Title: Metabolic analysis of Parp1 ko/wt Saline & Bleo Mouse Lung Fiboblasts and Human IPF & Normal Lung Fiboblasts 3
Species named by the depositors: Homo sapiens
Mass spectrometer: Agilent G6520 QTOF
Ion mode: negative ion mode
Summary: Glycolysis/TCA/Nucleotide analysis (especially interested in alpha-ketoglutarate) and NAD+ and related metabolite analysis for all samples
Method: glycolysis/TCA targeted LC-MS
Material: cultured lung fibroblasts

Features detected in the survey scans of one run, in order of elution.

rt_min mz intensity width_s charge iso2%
17.65 261.059 9.9e2 8 - -
17.65 502.002 8.9e2 16 - -
17.65 516.050 8.5e2 13 - -
17.66 285.100 1.1e3 49 - -
17.66 134.044 9.9e2 18 - -
17.66 522.041 6.2e2 11 - -
17.68 176.987 1.1e3 7 - -
17.68 143.107 9.4e2 34 - -
17.68 71.014 8.5e2 9 - -
17.68 487.284 5.9e2 5 - -
17.70 406.011 1.5e3 13 - -
17.70 307.086 1.0e3 11 - -
17.70 299.002 6.1e2 8 - -
17.71 368.036 1.4e3 14 - -
17.71 210.999 9.2e2 15 - -
17.71 281.247 8.1e2 24 - -
17.71 715.099 7.8e2 10 - -
17.73 421.983 1.4e3 9 - -
17.73 241.218 8.9e2 9 - -
17.73 731.073 7.3e2 13 - -
17.73 978.985 5.8e2 13 - -
17.75 421.987 1.4e3 16 - -
17.75 249.034 1.3e3 14 - -
17.75 173.957 8.4e2 25 - -
17.75 478.976 6.2e2 9 - -
17.75 428.056 6.0e2 7 - -
17.76 345.007 8.9e2 20 - -
17.76 708.038 7.1e2 7 - -
17.76 323.189 7.0e2 13 - -
17.78 384.009 1.4e3 13 - -
17.78 136.935 8.0e2 30 - -
17.78 405.014 6.1e2 12 - -
17.80 380.985 1.5e3 10 - -
17.80 396.960 1.2e3 19 - -
17.80 261.056 1.2e3 8 - -
17.80 200.984 1.1e3 14 - -
17.80 382.988 8.2e2 12 - -
17.83 380.991 1.4e3 7 - -
17.83 984.020 1.1e3 10 - -
17.83 360.981 8.6e2 13 - -
17.83 122.905 7.4e2 15 - -
17.85 200.988 1.1e3 19 - -
17.86 249.029 1.4e3 17 - -
17.86 481.982 9.9e2 21 - -
17.86 241.216 8.4e2 52 - -
17.86 156.936 6.9e2 8 - -
17.86 958.242 6.6e2 7 - -
17.86 647.061 6.6e2 12 - -
17.88 401.002 1.4e3 21 - -
17.88 285.097 8.0e2 12 - -
17.88 458.958 6.4e2 15 - -
17.88 235.180 6.0e2 20 - -
17.90 156.990 9.3e2 32 - -
17.91 234.915 1.7e3 5 - -
17.91 478.979 9.0e2 19 - -
17.91 442.984 7.4e2 7 - -
17.95 249.033 8.6e2 7 - -
17.96 78.959 1.3e3 21 - -
17.96 114.931 6.7e2 13 - -
17.98 116.968 1.1e3 30 - -
17.98 261.059 1.1e3 10 - -
17.98 156.933 9.0e2 19 - -
17.98 136.930 8.7e2 13 - -
17.98 171.133 7.8e2 9 - -
17.98 493.021 7.2e2 7 - -
18.00 176.980 1.1e3 15 - -
18.00 291.029 1.0e3 14 - -
18.00 170.901 9.8e2 27 - -
18.00 281.248 9.0e2 13 - -
18.00 352.854 7.6e2 14 - -
18.00 253.214 6.2e2 24 - -
18.01 214.894 7.9e2 10 - -
18.01 227.200 6.9e2 10 - -
18.03 216.927 1.7e3 15 - -
18.03 324.945 1.4e3 17 - -
18.03 198.916 9.4e2 15 - -
18.03 314.890 8.9e2 10 - -
18.03 254.913 8.6e2 9 - -
18.03 171.101 6.7e2 45 - -
18.03 132.940 6.5e2 17 - -
18.03 178.973 6.2e2 12 - -
18.05 175.945 1.1e3 5 - -
18.05 236.904 7.8e2 8 - -
18.05 171.136 7.5e2 29 - -
18.06 265.041 8.8e2 13 - -
18.06 176.044 8.2e2 60 - -
18.06 272.871 7.3e2 16 - -
18.08 314.896 7.0e2 6 - -
18.10 307.085 8.7e2 10 - -
18.15 305.036 8.1e2 17 - -
18.15 882.022 6.3e2 52 - -
18.16 248.045 6.2e2 10 - -
18.16 142.019 6.0e2 10 - -
18.18 287.908 7.0e2 10 - -
18.18 347.061 6.1e2 6 - -
18.18 270.933 5.9e2 13 - -
18.20 256.237 1.6e3 14 - -
18.20 588.071 1.3e3 16 - -
18.20 604.068 9.4e2 13 - -
18.21 325.017 9.7e2 20 - -
18.21 299.005 6.9e2 15 - -
18.23 176.984 1.2e3 8 - -
18.23 233.923 9.0e2 66 - -
18.23 246.887 6.4e2 19 - -
18.25 227.202 6.1e2 11 - -
18.26 288.906 1.0e3 6 - -
18.26 345.087 6.3e2 7 - -
18.26 339.032 5.9e2 11 - -
18.28 193.051 7.2e2 19 - -
18.30 249.031 1.6e3 14 - -
18.30 234.922 1.1e3 17 - -
18.30 285.095 7.5e2 9 - -
18.33 857.967 1.2e3 10 - -
18.35 984.009 1.2e3 36 - -
18.35 178.840 1.0e3 18 - -
18.35 94.980 7.6e2 30 - -
18.35 982.398 6.4e2 8 - -
18.35 176.046 6.0e2 7 - -
18.36 299.000 6.6e2 9 - -
18.38 136.930 1.7e3 5 - -
18.38 176.842 7.4e2 18 - -
18.40 281.250 6.5e2 11 - -
18.40 287.909 5.9e2 12 - -
18.41 116.927 1.6e3 17 - -
18.43 195.904 1.3e3 19 - -
18.43 176.892 9.6e2 20 - -
18.43 196.905 8.7e2 18 - -
18.45 132.896 1.3e3 17 - -
18.45 305.060 8.8e2 20 - -
18.45 137.891 7.2e2 16 - -
18.45 339.028 6.5e2 14 - -
18.46 633.127 7.9e2 15 - -
18.46 274.051 7.1e2 17 - -
18.48 649.098 1.5e3 15 - -
18.48 116.967 1.0e3 25 - -
18.48 143.108 8.7e2 18 - -
18.50 272.881 1.2e3 18 - -
18.50 281.247 9.5e2 19 - -
18.50 633.120 6.2e2 8 - -
18.51 172.830 8.1e2 46 - -
18.51 227.200 7.6e2 20 - -
18.51 601.320 7.5e2 17 - -
18.51 180.839 6.8e2 39 - -
18.53 178.841 1.3e3 16 - -
18.55 288.910 1.3e3 8 - -
18.55 130.086 8.7e2 25 - -
18.56 959.977 1.2e3 39 - -
18.58 168.836 6.2e2 24 - -
18.60 133.013 8.5e2 14 - -
18.60 192.905 7.0e2 31 - -
18.61 400.005 1.2e3 18 - -
18.63 299.007 7.0e2 19 - -
18.63 235.180 6.8e2 43 - -
18.65 256.237 1.1e3 13 - -
18.65 250.982 6.4e2 7 - -
18.65 176.895 6.0e2 7 - -
18.66 435.982 9.3e2 15 - -
18.66 384.030 6.6e2 9 - -
18.66 470.255 5.8e2 31 - -
18.68 170.832 1.3e3 19 - -
18.68 272.880 6.5e2 8 - -
18.68 92.928 6.3e2 82 - -
18.70 229.012 1.2e3 29 - -
18.71 346.121 1.6e3 17 - -
18.71 176.841 9.7e2 18 - -
18.71 176.981 7.5e2 8 - -
18.71 479.136 6.4e2 15 - -
18.73 495.111 1.3e3 16 - -
18.75 325.017 9.1e2 41 - -
18.75 121.029 9.0e2 44 - -
18.76 346.056 9.0e2 30 - -
18.78 285.096 8.6e2 8 - -
18.78 193.055 8.4e2 38 - -
18.78 209.934 7.0e2 47 - -
18.80 489.278 6.6e2 9 - -
18.83 248.036 1.6e3 19 - -
18.83 487.286 9.1e2 18 - -
18.85 303.081 7.6e2 9 - -
18.85 513.296 6.2e2 34 - -
18.86 258.921 1.3e3 38 - -
18.86 223.020 9.9e2 21 - -
18.86 1177.240 9.8e2 11 - -
18.86 345.014 8.7e2 8 - -
18.86 115.075 8.7e2 61 - -
18.86 274.051 8.4e2 25 - -
18.86 707.992 6.9e2 10 - -
18.86 305.243 6.8e2 9 - -
18.86 999.013 6.5e2 8 - -
18.86 1045.998 6.1e2 15 - -
18.88 230.021 1.4e3 19 - -
18.88 168.909 8.0e2 20 - -
18.88 170.832 7.5e2 26 - -
18.88 470.256 6.6e2 13 - -
18.90 194.909 1.2e3 7 - -
18.93 289.068 7.8e2 11 - -
18.93 168.835 6.9e2 21 - -
18.93 292.892 6.1e2 33 - -
18.95 369.020 1.3e3 15 - -
18.98 299.006 7.2e2 13 - -
19.00 442.952 6.1e2 12 - -
19.00 345.088 5.8e2 16 - -
19.00 458.926 5.7e2 14 - -
19.01 420.970 1.1e3 14 - -
19.01 344.066 6.8e2 11 - -
19.01 470.251 6.2e2 15 - -
19.01 233.921 6.1e2 10 - -
19.03 404.995 7.1e2 12 - -
19.05 234.922 8.4e2 37 - -
19.05 152.936 8.2e2 26 - -
19.05 121.034 7.9e2 8 - -
19.05 172.832 7.3e2 7 - -
19.06 194.904 1.4e3 20 - -
19.08 174.953 1.3e3 13 - -
19.08 116.970 1.2e3 14 - -
19.08 171.138 1.0e3 10 - -
19.08 755.978 1.0e3 15 - -
19.08 882.020 1.0e3 8 - -
19.08 227.199 1.0e3 8 - -
19.08 171.102 8.4e2 24 - -
19.08 709.942 7.9e2 23 - -
19.10 387.020 1.7e3 5 - -
19.10 1046.006 1.5e3 6 - -
19.10 281.247 1.5e3 5 - -
19.10 603.959 1.4e3 6 - -
19.10 796.020 1.4e3 4 - -
19.10 939.999 1.4e3 7 - -
19.10 357.927 1.4e3 8 - -
19.10 427.016 1.4e3 9 - -
19.10 113.022 1.4e3 4 - -
19.10 856.980 1.2e3 7 - -
19.10 242.175 1.2e3 5 - -
19.10 223.021 1.2e3 6 - -
19.10 253.215 1.1e3 4 - -
19.10 241.218 1.1e3 20 - -
19.10 1005.972 1.1e3 46 - -
19.10 227.201 1.1e3 16 - -
19.10 1174.214 1.0e3 4 - -
19.10 1007.998 9.3e2 8 - -
19.10 593.977 9.2e2 4 - -
19.10 1063.019 8.9e2 94 - -
19.10 909.995 8.9e2 6 - -
19.10 303.231 8.9e2 8 - -
19.10 1162.215 8.6e2 3 - -
19.10 1080.009 8.6e2 17 - -
19.10 876.999 8.4e2 7 - -
19.10 725.535 8.4e2 8 - -
19.10 467.006 8.3e2 7 - -
19.10 1010.023 8.2e2 14 - -
19.10 549.012 7.7e2 4 - -
19.10 1186.149 7.7e2 4 - -
19.10 1092.136 7.5e2 7 - -
19.10 591.982 7.3e2 7 - -
19.10 176.841 7.2e2 32 - -
19.10 1090.035 6.9e2 7 - -
19.10 142.021 6.6e2 8 - -
19.10 269.245 6.2e2 6 - -
19.11 785.977 1.1e3 6 - -
19.11 976.005 8.6e2 7 - -
19.11 181.007 6.1e2 12 - -
19.13 288.907 1.2e3 43 - -
19.15 346.053 6.2e2 13 - -
19.15 982.411 6.0e2 9 - -
19.16 152.938 8.0e2 50 - -
19.18 312.971 1.8e3 18 - -
19.18 296.996 1.0e3 19 - -
19.18 270.932 6.9e2 16 - -
19.20 230.913 6.6e2 21 - -
19.21 174.951 1.4e3 23 - -
19.21 286.914 1.2e3 11 - -
19.21 290.968 8.2e2 12 - -
19.21 130.086 7.4e2 35 - -
19.25 136.861 9.9e2 22 - -
19.25 136.885 7.1e2 6 - -
19.26 199.044 9.6e2 5 - -
19.26 87.008 8.7e2 20 - -
19.26 417.092 6.5e2 18 - -
19.26 171.101 6.5e2 11 - -
19.26 208.070 5.8e2 27 - -
19.28 176.044 8.9e2 51 - -
19.28 299.000 7.9e2 12 - -
19.30 742.065 1.7e3 17 - -
19.30 411.074 1.1e3 26 - -
19.30 147.027 8.9e2 10 - -
19.31 234.994 6.8e2 8 - -
19.31 192.898 5.9e2 12 - -
19.33 271.998 1.6e3 12 - -
19.33 978.988 9.7e2 8 - -
19.33 136.889 9.0e2 6 - -
19.33 729.001 8.5e2 7 - -
19.33 90.018 5.9e2 15 - -
19.33 114.924 5.8e2 14 - -
19.35 179.028 1.3e3 19 - -
19.35 285.099 1.2e3 34 - -
19.35 228.974 9.4e2 9 - -
19.35 302.907 6.5e2 8 - -
19.35 143.108 5.9e2 7 - -
19.36 147.031 9.5e2 8 - -
19.36 112.010 8.6e2 10 - -
19.38 196.035 1.7e3 21 - -
19.38 134.036 1.7e3 20 - -
19.38 295.995 7.7e2 10 - -
19.40 112.895 6.9e2 34 - -
19.40 743.068 6.5e2 14 - -
19.41 293.996 1.3e3 17 - -
19.41 116.968 1.2e3 22 - -
19.41 151.055 1.1e3 7 - -
19.43 305.245 8.4e2 6 - -
19.43 206.965 7.9e2 11 - -
19.43 270.933 7.0e2 16 - -
19.45 387.020 1.7e3 5 - -
19.45 305.024 1.7e3 6 - -
19.45 978.974 1.7e3 9 - -
19.45 345.015 1.6e3 10 - -
19.45 113.021 1.5e3 6 - -
19.45 385.000 1.5e3 6 - -
19.45 1046.007 1.5e3 6 - -
19.45 253.217 1.3e3 6 - -
19.45 223.018 1.3e3 8 - -
19.45 1174.220 1.2e3 6 - -
19.45 603.960 1.2e3 7 - -
19.45 467.006 1.2e3 4 - -
19.45 796.022 1.2e3 8 - -
19.45 241.217 1.1e3 15 - -
19.45 242.179 1.1e3 5 - -
19.45 357.929 1.0e3 10 - -
19.45 1148.196 9.2e2 5 - -
19.45 227.203 8.4e2 10 - -
19.45 143.106 8.3e2 72 - -
19.45 1063.022 8.2e2 34 - -
19.45 1010.032 8.2e2 9 - -
19.45 1007.993 8.0e2 22 - -
19.45 968.997 7.8e2 10 - -
19.45 989.009 7.7e2 16 - -
19.45 337.238 6.4e2 6 - -
19.45 910.003 6.1e2 6 - -
19.45 994.025 6.1e2 14 - -
19.45 246.979 5.7e2 9 - -
19.46 222.940 1.7e3 14 - -
19.46 284.267 1.3e3 29 - -
19.46 402.999 1.3e3 19 - -
19.46 346.056 5.8e2 12 - -
19.48 85.029 1.5e3 21 - -
19.48 154.997 9.4e2 7 - -
19.48 300.014 8.0e2 24 - -
19.48 269.247 7.8e2 9 - -
19.48 425.090 7.3e2 24 - -
19.48 1010.015 7.3e2 55 - -
19.51 285.103 9.2e2 23 - -
19.51 417.085 6.2e2 5 - -
19.53 616.979 1.9e3 18 - -
19.53 229.010 1.1e3 46 - -
19.55 654.934 1.0e3 15 - -
19.55 601.005 7.3e2 14 - -
19.58 685.200 1.1e3 21 - -
19.61 959.978 1.4e3 30 - -
19.61 305.023 8.2e2 7 - -
19.61 223.021 6.6e2 8 - -
19.63 192.902 8.5e2 25 - -
19.63 308.978 6.7e2 10 - -
19.65 192.956 1.4e3 81 - -
19.65 487.284 1.1e3 81 - -
19.65 176.983 8.8e2 20 - -
19.65 136.886 7.6e2 8 - -
19.65 233.925 7.0e2 12 - -
19.65 299.002 6.3e2 13 - -
19.65 176.842 6.0e2 30 - -
19.66 288.907 1.1e3 16 - -
19.66 168.989 8.0e2 10 - -
19.66 193.051 7.8e2 13 - -
19.66 274.052 7.7e2 10 - -
19.66 248.883 7.5e2 24 - -
19.66 364.890 7.4e2 24 - -
19.66 156.945 6.5e2 28 - -
19.70 152.939 8.0e2 76 - -
19.70 325.015 7.3e2 19 - -
19.70 347.044 6.8e2 4 - -
19.73 227.203 6.0e2 8 - -
19.75 439.964 9.4e2 19 - -
19.75 433.294 6.6e2 60 - -
19.75 489.282 6.3e2 25 - -
19.76 174.956 1.6e3 15 - -
19.78 470.254 7.6e2 26 - -
19.80 115.075 9.8e2 58 - -
19.80 150.944 7.5e2 18 - -
19.80 170.832 7.4e2 32 - -
19.80 248.886 6.6e2 10 - -
19.81 281.245 7.2e2 12 - -
19.83 248.043 8.8e2 21 - -
19.83 235.180 7.5e2 27 - -
19.83 155.946 7.4e2 39 - -
19.83 166.974 6.3e2 12 - -
19.85 261.057 1.2e3 40 - -
19.86 194.906 7.9e2 11 - -
19.86 234.925 6.9e2 12 - -
19.86 312.907 6.6e2 15 - -
19.88 285.099 9.5e2 22 - -
19.88 209.933 9.4e2 38 - -
19.88 856.974 6.2e2 29 - -
19.91 156.943 7.2e2 8 - -
19.91 78.958 6.4e2 27 - -
